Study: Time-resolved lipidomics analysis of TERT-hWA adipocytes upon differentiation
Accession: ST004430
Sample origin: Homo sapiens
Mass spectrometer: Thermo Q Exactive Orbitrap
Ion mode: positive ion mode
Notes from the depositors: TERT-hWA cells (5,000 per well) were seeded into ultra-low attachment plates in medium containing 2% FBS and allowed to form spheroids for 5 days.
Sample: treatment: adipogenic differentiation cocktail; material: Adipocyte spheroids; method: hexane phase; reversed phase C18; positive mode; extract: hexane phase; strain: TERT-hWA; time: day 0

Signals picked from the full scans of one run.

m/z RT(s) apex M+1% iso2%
307.188 59 5.4e4 - -
390.249 59 3.5e4 - -
352.249 59 3.5e4 - -
352.233 59 3.3e4 - -
406.245 59 3.0e4 - -
271.188 62 2.3e5 - -
376.060 62 1.8e5 - -
314.233 62 1.7e5 - -
415.212 62 1.7e5 - -
304.300 62 1.6e5 - -
286.202 62 1.5e5 - -
330.264 62 1.4e5 - -
332.280 62 1.4e5 - -
288.254 62 1.3e5 - -
346.259 62 1.2e5 - -
330.228 62 1.2e5 - -
344.280 62 1.2e5 - -
304.176 62 1.1e5 - -
358.296 62 1.1e5 - -
311.185 62 1.1e5 - -
302.233 62 1.1e5 - -
548.347 62 1.0e5 - -
460.294 62 9.4e4 - -
279.196 62 8.7e4 - -
256.191 62 8.6e4 - -
342.264 62 8.5e4 - -
504.320 62 8.4e4 - -
674.506 62 8.1e4 - -
416.268 62 7.8e4 - -
374.291 62 7.7e4 - -
281.211 62 7.6e4 - -
344.243 62 7.4e4 - -
362.217 62 7.1e4 - -
263.201 62 7.1e4 - -
592.373 62 6.8e4 - -
255.196 62 6.3e4 - -
368.316 62 6.3e4 - -
370.223 62 5.8e4 - -
360.238 62 5.7e4 - -
316.285 62 5.7e4 - -
285.206 62 5.4e4 - -
254.212 62 5.1e4 - -
326.269 62 4.7e4 - -
388.270 62 4.6e4 - -
303.232 62 4.5e4 - -
277.143 62 4.4e4 - -
313.237 62 4.3e4 - -
340.285 62 4.2e4 - -
311.221 62 4.0e4 - -
370.296 62 3.9e4 - -
319.284 62 3.6e4 - -
404.265 62 3.4e4 - -
348.202 62 2.9e4 - -
332.207 65 7.5e4 - -
446.348 65 5.7e4 - -
516.668 65 5.0e4 - -
400.749 65 4.8e4 - -
310.760 65 3.9e4 - -
424.680 65 3.8e4 - -
332.150 67 1.8e5 - -
340.794 67 1.3e5 - -
282.835 67 1.2e5 - -
254.824 67 8.4e4 - -
324.735 67 7.7e4 - -
382.694 67 7.0e4 - -
308.763 67 6.3e4 - -
454.714 67 6.1e4 - -
326.732 67 5.2e4 - -
442.650 67 4.8e4 - -
408.708 67 4.2e4 - -
266.776 67 3.8e4 - -
426.677 67 3.7e4 - -
380.697 67 3.7e4 - -
306.766 67 3.4e4 - -
366.721 67 3.1e4 - -
484.636 67 3.0e4 - -
264.780 67 3.0e4 - -
291.831 67 2.9e4 - -
368.718 67 2.8e4 - -
468.664 67 2.8e4 - -
654.333 67 2.6e4 - -
542.595 67 2.4e4 - -
360.181 70 2.0e5 - -
338.797 70 1.2e5 - -
456.711 70 1.0e5 - -
398.753 70 9.6e4 - -
256.821 70 9.6e4 - -
316.777 70 7.4e4 - -
396.755 70 7.1e4 - -
458.709 70 6.1e4 - -
514.670 70 5.8e4 - -
384.691 70 5.7e4 - -
258.818 70 5.1e4 - -
322.738 70 4.7e4 - -
342.790 70 4.2e4 - -
572.629 70 4.1e4 - -
574.626 70 4.1e4 - -
466.667 70 3.9e4 - -
512.674 70 3.8e4 - -
368.822 70 3.3e4 - -
331.211 70 3.0e4 - -
500.609 70 2.9e4 - -
444.647 70 2.9e4 - -
282.243 70 2.9e4 - -
632.584 70 2.8e4 - -
464.670 70 2.7e4 - -
457.278 70 2.3e4 - -
556.570 70 2.2e4 - -
410.705 70 2.0e4 - -
328.133 73 2.0e5 - -
269.175 73 1.6e5 - -
351.249 73 1.4e5 - -
314.780 73 1.1e5 - -
376.270 73 1.1e5 - -
400.270 73 1.0e5 24 -
321.243 73 1.0e5 - -
372.738 73 5.3e4 - -
374.735 73 4.8e4 - -
273.861 73 4.5e4 - -
364.233 73 4.2e4 - -
406.711 73 3.3e4 - -
524.626 73 3.2e4 - -
370.741 73 2.8e4 - -
318.774 73 2.7e4 - -
420.260 73 2.7e4 - -
460.706 73 2.3e4 - -
630.587 73 2.1e4 - -
370.259 76 1.4e5 22 -
324.275 76 9.0e4 - -
372.275 76 8.8e4 - -
307.248 76 8.0e4 - -
315.136 76 5.7e4 - -
430.697 76 5.1e4 - -
406.784 76 5.0e4 - -
732.548 76 4.7e4 - -
290.794 76 4.3e4 - -
434.692 76 2.6e4 - -
488.656 76 2.1e4 - -
576.623 76 2.0e4 - -
280.838 78 1.9e5 - -
271.170 78 1.5e5 - -
402.286 78 6.4e4 - -
432.694 78 4.6e4 - -
257.100 78 4.6e4 - -
348.752 78 3.3e4 - -
284.850 78 3.3e4 - -
342.829 78 3.0e4 - -
538.688 78 1.9e4 - -
306.264 81 1.5e5 - -
283.191 81 1.2e5 - -
328.248 81 1.2e5 - -
325.201 81 1.2e5 - -
344.105 81 1.0e5 - -
364.811 81 1.0e5 - -
251.128 81 8.4e4 - -
414.285 81 7.1e4 - -
265.180 81 5.5e4 - -
368.244 81 5.1e4 - -
565.354 81 4.0e4 - -
482.725 81 3.4e4 - -
790.589 81 3.3e4 - -
350.750 81 2.9e4 - -
428.700 81 2.5e4 - -
368.280 83 2.1e5 23 -
348.274 83 8.3e4 - -
543.341 83 5.8e4 55 -
299.176 83 5.8e4 - -
364.306 83 5.7e4 - -
521.328 83 5.5e4 62 -
267.918 83 2.9e4 - -
307.227 83 2.7e4 - -
490.654 83 2.3e4 - -
352.784 83 1.9e4 - -
304.300 86 2.0e5 - -
370.202 86 1.7e5 - -
325.144 86 1.5e5 - -
334.223 86 1.1e5 - -
341.137 86 1.0e5 - -
499.315 86 6.4e4 - -
285.185 86 5.3e4 - -
477.302 86 4.3e4 - -
424.766 86 3.6e4 - -
388.342 86 1.8e4 - -
498.395 89 2.1e5 44 -
266.212 89 2.1e5 - -
422.770 89 5.1e4 - -
302.154 89 4.6e4 - -
287.200 89 4.5e4 - -
324.808 89 3.9e4 - -
848.517 89 3.6e4 - -
332.259 89 3.3e4 - -
322.812 89 3.0e4 - -
271.116 89 2.4e4 - -
328.820 89 2.2e4 - -
334.259 89 1.7e4 - -
378.301 91 1.5e5 - -
365.137 91 1.3e5 - -
350.269 91 1.2e5 - -
299.162 91 1.1e5 - -
308.222 91 9.4e4 - -
